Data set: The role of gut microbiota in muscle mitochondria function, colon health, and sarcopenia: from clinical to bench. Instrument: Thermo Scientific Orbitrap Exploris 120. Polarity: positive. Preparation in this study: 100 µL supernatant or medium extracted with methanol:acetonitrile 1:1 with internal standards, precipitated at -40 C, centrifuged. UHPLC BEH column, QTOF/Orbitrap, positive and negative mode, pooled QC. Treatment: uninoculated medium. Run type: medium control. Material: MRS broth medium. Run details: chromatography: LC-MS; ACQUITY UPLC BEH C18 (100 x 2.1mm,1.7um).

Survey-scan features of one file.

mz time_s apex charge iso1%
768.5 38 2.3e7 - -
781.5 38 2.1e7 - -
770.0 38 2.1e7 - -
746.5 38 2.1e7 - -
804.0 38 1.9e7 - -
769.0 38 1.7e7 - -
747.0 38 1.4e7 - -
481.3 38 1.2e7 - -
298.1 38 1.1e7 - -
89.4 38 1.0e7 - -
476.3 39 1.6e8 1 22
791.5 39 2.5e7 1 31
792.0 39 1.9e7 1 13
755.5 39 1.1e7 - -
560.3 40 1.6e8 1 28
828.0 40 3.8e7 - -
790.5 40 1.9e7 - -
91.8 40 9.2e6 - -
826.5 40 2.0e8 1 50
813.5 40 2.7e7 1 36
825.5 40 2.2e7 - -
803.5 40 2.0e7 - -
525.3 40 1.4e7 1 20
520.3 41 2.2e8 1 25
604.4 42 3.2e8 1 30
848.6 42 2.2e8 1 48
849.1 42 1.8e8 1 21
827.0 42 1.7e8 - -
835.5 42 2.4e7 1 41
836.0 42 2.1e7 - -
814.0 42 2.0e7 1 16
812.5 42 2.0e7 - -
813.0 42 1.9e7 - -
847.5 42 1.9e7 - -
848.0 42 1.9e7 - -
826.0 42 1.8e7 - -
586.7 42 1.7e7 1 15
835.0 42 1.6e7 - -
791.0 42 1.4e7 1 73
571.7 42 1.3e7 1 28
